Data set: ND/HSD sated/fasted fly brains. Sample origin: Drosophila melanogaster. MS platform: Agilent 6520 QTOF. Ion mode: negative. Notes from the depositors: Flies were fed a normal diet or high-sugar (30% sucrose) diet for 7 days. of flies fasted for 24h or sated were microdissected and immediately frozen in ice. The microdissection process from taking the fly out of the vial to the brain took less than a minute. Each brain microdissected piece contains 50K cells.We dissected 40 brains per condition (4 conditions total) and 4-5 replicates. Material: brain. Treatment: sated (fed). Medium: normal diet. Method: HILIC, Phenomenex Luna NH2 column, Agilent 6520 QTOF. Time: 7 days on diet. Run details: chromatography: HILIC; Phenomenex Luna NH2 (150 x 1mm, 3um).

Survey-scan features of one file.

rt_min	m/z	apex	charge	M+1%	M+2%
2.87	736.491	2.9e4	1	49	-
2.87	720.505	7.1e3	1	41	56
2.87	710.475	4.7e3	1	48	-
2.87	734.475	4.5e3	1	49	-
2.89	688.491	3.4e4	1	40	20
2.89	686.475	1.6e4	1	43	-
2.91	660.460	4.9e3	1	36	29
2.97	580.337	6.9e3	1	37	9
3.04	280.264	1.4e4	1	25	-
3.04	207.069	7.9e3	-	-	-
3.04	278.248	2.4e3	-	-	-
3.07	687.544	7.0e4	1	42	23
3.11	583.366	4.0e3	1	36	16
3.12	685.528	8.0e3	1	49	-
3.16	659.513	5.1e4	1	40	22
3.16	555.335	4.5e3	1	34	13
3.19	459.292	2.5e3	1	47	-
3.21	657.498	1.4e4	1	43	-
3.21	134.047	6.3e3	-	-	-
3.21	326.110	3.1e3	-	-	-
3.22	631.482	2.2e4	1	38	24
3.22	302.066	3.2e3	1	18	-
3.26	1040.039	1.0e4	1	31	8
3.26	629.467	3.1e3	1	40	-
3.32	327.265	2.0e4	1	22	-
3.42	466.330	1.4e4	1	24	5
3.42	279.038	3.3e3	-	-	-
3.44	480.308	2.5e4	1	25	-
3.44	786.564	7.1e3	1	47	23
3.44	784.549	5.3e3	1	48	-
3.46	800.543	7.7e3	1	49	29
3.47	798.528	5.6e3	1	50	-
3.49	151.061	6.7e3	-	-	-
3.51	478.293	8.8e4	1	25	-
3.51	281.251	4.3e3	-	-	-
3.51	500.275	3.1e3	1	31	26
3.51	796.512	2.8e3	1	52	-
3.52	804.399	3.8e3	1	45	18
3.52	773.519	2.4e3	-	-	-
3.56	498.261	2.7e3	-	-	-
3.57	476.277	7.1e4	1	27	-
3.57	279.234	3.8e3	-	-	-
3.59	452.277	2.2e4	1	28	-
3.61	474.262	1.7e4	1	26	-
3.64	253.217	2.9e3	-	-	-
3.66	450.262	5.9e4	1	25	-
3.67	349.241	3.5e3	1	24	-
3.69	365.237	4.8e3	1	24	-
3.71	409.262	3.7e3	1	29	-
3.76	437.258	1.0e4	1	26	23
3.79	465.304	1.4e4	1	32	-
3.79	395.248	2.4e3	-	-	-
3.81	421.226	2.1e4	1	26	12
3.81	321.210	1.8e4	1	20	9
3.81	351.221	3.6e3	1	20	-
3.84	485.283	3.1e5	1	29	5
3.84	451.450	4.3e3	1	39	11
3.87	381.232	1.9e4	-	-	-
3.89	337.205	2.8e4	1	18	-
3.89	425.257	1.1e4	1	24	10
3.89	307.194	6.0e3	-	-	-
3.89	513.309	3.4e3	1	30	14
3.92	773.532	9.9e3	1	42	-
3.92	469.283	5.9e3	1	28	-
3.92	382.235	4.6e3	-	-	-
3.92	409.228	3.8e3	-	-	-
3.94	771.517	2.4e4	1	45	-
3.94	748.521	3.7e3	1	41	-
3.96	769.502	1.4e4	1	50	-
3.97	745.504	2.1e4	-	-	-
3.97	423.420	7.2e3	1	32	12
3.99	293.179	9.6e4	1	17	6
3.99	747.516	9.3e3	-	-	-
3.99	250.144	6.7e3	1	17	-
3.99	744.513	3.3e3	-	-	-
4.01	767.487	2.9e3	1	57	-
4.02	746.507	8.7e3	-	-	-
4.04	743.503	7.5e3	-	-	-
4.04	409.404	2.6e3	1	42	-
4.06	353.200	3.0e4	1	22	-
4.06	323.190	9.5e3	-	-	-
4.06	411.241	6.2e3	-	-	-
4.07	397.226	1.7e4	1	23	10
4.07	395.389	1.3e4	1	32	11
4.07	441.252	9.6e3	1	25	12
4.07	367.215	8.9e3	1	21	-
4.07	719.487	5.5e3	1	41	-
4.07	455.268	4.1e3	-	-	-
4.09	309.174	4.0e4	1	18	-
4.09	529.304	3.0e3	-	-	-
4.11	499.294	2.8e3	1	32	11
4.11	717.495	2.3e3	1	43	-
4.16	381.373	5.4e3	1	28	-
4.19	339.200	1.6e4	1	25	-
4.21	279.163	1.2e4	1	17	-
4.22	265.148	1.9e5	1	14	6
4.22	393.373	6.5e3	1	32	-
4.26	367.358	5.3e4	1	26	6
4.27	547.421	3.3e3	1	39	12
4.32	325.184	9.2e4	1	20	7
4.34	353.342	4.5e3	1	26	-
4.34	743.539	3.0e3	-	-	-
4.37	303.200	1.2e4	1	22	8
4.42	367.105	2.2e4	1	17	6
4.42	366.109	6.0e3	-	-	-
4.44	311.168	9.7e4	1	19	6
4.44	339.327	4.9e4	1	24	4
4.44	113.024	5.9e3	1	8	-
4.47	519.390	2.6e3	1	37	-
4.49	183.012	3.1e3	-	-	-
4.51	89.025	7.9e3	1	5	-
4.52	59.015	5.3e3	-	-	-
4.54	215.032	3.6e4	-	-	-
4.54	325.309	2.8e3	-	-	-
4.59	217.030	1.3e4	-	-	-
4.59	216.036	3.2e3	-	-	-
4.61	275.168	2.5e4	1	20	8
4.61	119.036	1.3e4	1	7	-
4.62	297.153	3.5e4	1	19	10
4.64	179.056	1.3e4	-	-	-
4.66	248.972	4.9e3	-	-	-
4.66	283.029	2.9e3	-	-	-
4.67	310.151	3.2e4	-	-	-
4.72	311.295	1.6e4	1	24	4
4.72	170.079	2.3e3	-	-	-
4.74	130.087	2.0e5	1	8	-
4.74	212.089	3.5e3	-	-	-
4.81	297.279	4.5e3	1	27	-
4.82	309.279	3.5e3	-	-	-
4.92	463.327	3.0e3	1	33	-
4.96	209.083	2.6e3	-	-	-
5.01	283.264	4.1e5	1	19	2
5.01	379.251	8.8e3	1	27	18
5.11	281.248	1.8e5	1	21	-
5.11	402.133	2.5e3	-	-	-
5.14	377.234	4.1e3	-	-	-
5.16	321.210	6.7e3	1	22	-
5.17	269.248	2.5e4	1	21	-
5.22	280.236	2.0e4	-	-	-
5.24	472.203	4.6e3	1	27	8
5.27	279.232	1.0e5	-	-	-
5.31	859.533	1.3e5	1	46	-
5.34	267.232	5.4e3	1	23	-
5.36	255.233	3.1e5	1	17	-
5.36	351.220	7.2e3	-	-	-
5.41	857.518	1.0e5	1	49	-
5.41	837.543	3.0e3	1	39	-
5.47	277.217	3.0e4	1	20	-
5.47	855.503	2.8e4	1	49	-
5.49	253.217	1.1e5	1	18	-
5.49	835.531	1.6e4	1	43	-
5.51	833.518	3.4e4	1	47	-
5.52	831.502	1.6e4	1	48	-
5.57	349.204	2.3e3	-	-	-
5.59	293.179	8.1e3	1	15	-
5.61	241.217	1.8e4	1	19	-
5.61	853.486	4.2e3	-	-	-
5.62	807.502	1.1e4	1	45	22
5.62	635.294	4.7e3	1	32	20
5.62	829.486	3.5e3	1	54	-
5.62	806.490	3.1e3	-	-	-
5.66	242.221	3.1e3	-	-	-
5.67	805.486	5.9e3	-	-	-
5.79	458.186	1.7e4	-	-	-
5.81	117.075	6.0e3	-	-	-
5.81	480.169	3.1e3	1	30	-
5.82	399.067	3.7e3	1	15	-
5.84	569.317	5.1e3	-	-	-
5.86	323.189	1.3e4	1	21	-
5.87	227.202	6.1e5	1	16	-
5.87	459.190	3.5e3	-	-	-
5.91	309.203	2.4e3	-	-	-
5.94	116.071	7.7e4	-	-	-
5.94	248.972	6.7e3	-	-	-
5.96	363.090	1.4e4	1	17	-
5.99	175.042	1.3e4	-	-	-
6.09	225.185	9.4e3	-	-	-
6.09	447.133	4.3e3	1	23	-
6.16	494.128	2.4e3	-	-	-
6.21	213.186	3.1e3	-	-	-
6.26	478.153	5.7e3	-	-	-
6.29	340.133	2.6e3	-	-	-
6.36	251.101	3.1e3	-	-	-
6.37	203.082	1.0e5	1	15	-
6.37	456.171	4.4e4	-	-	-
6.37	583.152	2.4e3	-	-	-
6.39	567.179	4.1e3	1	33	10
6.39	225.065	3.7e3	-	-	-
6.39	241.038	2.6e3	-	-	-
6.41	114.056	2.0e5	1	7	-
6.46	545.197	2.8e4	1	29	7
6.46	457.174	9.1e3	-	-	-
6.46	528.167	2.5e3	-	-	-
6.47	164.071	1.2e5	-	-	-
6.49	147.045	8.1e3	-	-	-
6.54	506.187	2.2e4	-	-	-
6.56	165.074	1.3e4	-	-	-
6.59	378.088	2.2e4	-	-	-
6.62	507.190	5.8e3	1	27	-
6.64	685.373	2.7e3	-	-	-
6.67	200.173	3.3e3	-	-	-
6.67	381.084	2.5e3	-	-	-
6.69	374.122	2.6e3	-	-	-
6.72	377.085	1.6e5	-	-	-
6.74	343.259	7.0e3	1	27	-
6.74	285.092	4.1e3	1	17	-
6.76	199.170	1.9e4	-	-	-
6.82	360.114	3.6e3	-	-	-
6.87	148.043	1.2e5	1	8	6
6.87	319.076	3.9e3	1	17	-
6.89	512.141	8.9e3	-	-	-
6.89	188.036	3.7e3	-	-	-
6.94	490.159	9.1e4	-	-	-
6.94	492.160	8.2e3	1	22	-
6.94	721.180	2.8e3	-	-	-
6.96	343.113	6.5e3	-	-	-
6.96	528.126	3.1e3	-	-	-
6.97	404.104	1.9e4	-	-	-
6.97	266.013	2.4e3	-	-	-
6.99	684.227	8.3e3	-	-	-
6.99	854.258	2.6e3	1	34	-
7.01	403.134	4.0e3	-	-	-
7.02	341.108	2.0e5	1	14	-
7.02	380.085	8.7e3	-	-	-
7.04	401.129	9.7e4	-	-	-
7.04	491.162	1.9e4	-	-	-
7.04	528.119	3.3e3	-	-	-
7.06	683.224	2.7e4	-	-	-
7.06	405.107	3.4e3	-	-	-
7.09	685.228	2.5e3	1	25	-
7.11	379.082	6.0e4	-	-	-
7.11	402.132	1.5e4	-	-	-
7.11	705.206	4.9e3	-	-	-
7.59	339.228	3.1e3	-	-	-
7.77	171.138	7.6e3	1	15	-
7.92	430.155	3.2e3	-	-	-
8.12	247.042	3.1e3	-	-	-
8.21	157.123	3.6e4	1	11	-
8.39	207.011	3.3e3	1	19	-
8.47	267.073	4.1e3	-	-	-
8.57	143.107	8.7e3	1	13	-
8.62	154.946	1.1e4	-	-	-
8.64	110.976	2.5e3	-	-	-
8.66	172.957	1.6e4	-	-	-
8.67	208.934	2.4e3	-	-	-
8.76	232.923	4.9e3	-	-	-
8.76	599.318	3.2e3	1	31	-
8.81	136.936	3.0e3	-	-	-
8.82	243.171	2.5e3	-	-	-
8.84	597.302	9.7e3	1	29	-
8.87	116.962	2.3e3	-	-	-
8.99	129.091	2.9e3	-	-	-
9.01	816.573	5.2e3	1	44	19
9.01	596.291	4.2e3	-	-	-
9.02	814.559	1.1e4	1	47	-
9.06	595.287	1.3e4	-	-	-
9.06	812.543	6.1e3	1	47	-
9.07	772.545	2.6e3	1	48	-
9.14	810.523	4.1e3	1	41	-
9.14	824.482	2.7e3	1	47	-
9.14	571.284	2.3e3	1	30	-
9.16	808.509	8.4e3	1	47	-
9.16	593.270	7.2e3	1	29	-
9.19	786.527	2.7e5	1	42	28
9.22	806.494	6.6e3	1	49	-
9.24	784.511	2.4e5	1	44	-
9.26	569.270	1.3e4	1	32	-
9.31	804.477	6.4e3	1	50	-
9.32	782.496	2.7e5	1	43	-
9.32	163.037	6.7e3	1	16	-
9.32	399.093	4.2e3	-	-	-
9.32	218.020	3.9e3	-	-	-
9.34	180.064	2.8e5	1	10	1
9.34	760.510	3.5e4	1	42	20
9.34	202.046	9.6e3	-	-	-
9.34	383.119	9.0e3	1	22	-
9.34	182.010	7.7e3	1	10	9
9.34	262.068	2.8e3	-	-	-
9.34	174.020	2.8e3	-	-	-
9.36	229.153	3.5e3	1	11	-
9.36	262.066	3.0e3	-	-	-
9.39	780.481	3.0e5	1	43	-
9.41	758.495	5.6e4	1	41	-
9.41	802.462	7.6e3	1	46	-
9.41	693.446	2.4e3	1	44	-
9.44	778.465	1.3e5	1	45	-
9.44	818.437	2.6e3	-	-	-
9.46	756.480	4.6e4	1	43	-
9.47	800.448	4.6e3	1	44	-
9.49	734.493	2.9e3	1	42	13
9.51	754.465	1.6e4	1	47	-
9.52	732.479	5.2e3	1	46	-
9.54	247.041	3.1e3	-	-	-
9.56	354.029	4.2e3	-	-	-
9.56	258.181	2.3e3	-	-	-
9.59	730.465	3.0e3	1	39	-
9.64	227.138	2.6e3	1	17	-
9.66	157.121	2.7e3	-	-	-
9.79	539.138	2.8e3	-	-	-
9.84	232.922	4.0e3	-	-	-
9.89	242.176	3.8e3	1	20	-
9.91	136.936	2.5e3	-	-	-
10.02	966.996	4.4e3	-	-	-
10.12	124.006	9.4e4	1	4	5
10.12	271.002	7.7e3	-	-	-
10.12	286.976	2.7e3	-	-	-
10.24	116.961	2.4e3	-	-	-
10.27	292.015	2.7e3	-	-	-
10.34	74.023	4.1e3	-	-	-
10.34	140.030	3.6e3	-	-	-
10.36	118.049	3.2e4	-	-	-
10.46	292.055	3.9e3	1	16	-
10.49	286.099	6.1e3	-	-	-
10.54	335.093	4.3e3	1	16	-
10.57	329.085	1.4e4	-	-	-
10.57	128.036	1.0e4	1	7	-
10.57	147.065	2.7e3	-	-	-
10.59	145.060	2.9e5	-	-	-
10.59	127.050	2.7e4	-	-	-
10.59	183.016	5.3e3	-	-	-
10.59	203.019	4.6e3	-	-	-
10.62	313.111	4.5e4	1	14	-
10.62	351.068	2.9e3	1	19	-
10.62	109.040	2.7e3	-	-	-
10.64	497.137	3.7e3	-	-	-
10.66	146.063	1.9e4	-	-	-
10.66	481.162	5.6e3	1	21	-
10.66	263.031	2.4e3	-	-	-
10.67	227.064	3.6e3	-	-	-
10.71	167.042	1.9e4	-	-	-
10.72	241.118	2.4e3	-	-	-
10.81	319.025	3.7e3	1	21	12
10.84	360.237	3.0e3	1	29	-
10.91	172.060	4.7e3	-	-	-
11.06	272.085	3.7e3	-	-	-
11.24	665.213	3.0e3	-	-	-
11.24	322.113	2.5e3	-	-	-
11.27	155.064	6.6e3	-	-	-
11.32	331.113	3.5e3	1	19	-
11.34	176.043	1.2e4	1	12	-
11.41	154.062	7.8e4	-	-	-
11.46	806.987	2.4e3	1	18	-
11.49	214.043	6.3e3	-	-	-
11.49	176.983	4.8e3	-	-	-
11.49	232.923	4.8e3	-	-	-
11.51	212.020	8.5e3	-	-	-
11.51	154.944	3.3e3	-	-	-
11.51	131.046	2.6e3	-	-	-
11.59	247.040	2.6e3	-	-	-
11.61	256.850	2.5e3	-	-	-
11.67	164.038	3.0e3	-	-	-
11.72	522.281	3.4e3	1	36	-
11.81	723.479	2.6e3	2	80	-
11.87	152.883	6.7e3	-	-	-
11.89	504.629	6.6e3	-	-	-
11.92	444.673	7.4e3	-	-	-
11.92	440.678	2.9e3	-	-	-
11.94	324.762	4.2e3	-	-	-
11.94	520.266	3.4e3	3	49	-
11.94	154.880	2.6e3	-	-	-
11.96	955.972	1.5e4	1	19	37
11.96	326.759	7.4e3	-	-	-
11.96	442.676	6.6e3	-	-	-
11.96	272.794	6.4e3	-	-	-
11.96	328.756	6.3e3	-	-	-
11.96	558.593	5.6e3	-	-	-
11.96	210.841	4.9e3	-	-	-
11.96	312.907	3.9e3	-	-	-
11.96	620.546	3.5e3	-	-	-
11.96	506.625	3.1e3	-	-	-
11.96	329.924	2.5e3	-	-	-
11.97	266.803	1.7e4	-	-	-
11.97	270.797	1.7e4	-	-	-
11.97	94.925	8.7e3	-	-	-
11.97	446.670	5.9e3	-	-	-
11.97	564.585	3.6e3	-	-	-
11.97	208.844	3.6e3	-	-	-
11.97	212.839	2.3e3	-	-	-
11.99	268.800	2.7e4	-	-	-
11.99	502.631	7.4e3	-	-	-
11.99	500.634	5.8e3	-	-	-
11.99	386.714	3.4e3	-	-	-
11.99	208.933	3.3e3	-	-	-
11.99	618.548	3.0e3	-	-	-
11.99	330.753	2.8e3	-	-	-
12.01	258.920	1.5e4	-	-	-
12.01	92.928	1.4e4	-	-	-
12.01	330.918	7.5e3	1	31	47
12.01	560.589	7.3e3	-	-	-
12.01	150.886	6.8e3	-	-	-
12.01	562.587	6.3e3	-	-	-
12.01	384.717	4.0e3	-	-	-
12.01	794.422	3.9e3	1	10	80
12.01	257.924	3.6e3	-	-	-
12.01	259.920	3.0e3	-	-	-
12.01	792.425	2.7e3	-	-	-
12.01	276.930	2.5e3	1	25	-
12.02	1033.987	2.5e3	1	25	-
12.04	250.834	2.4e3	-	-	-
12.06	316.806	2.6e3	-	-	-
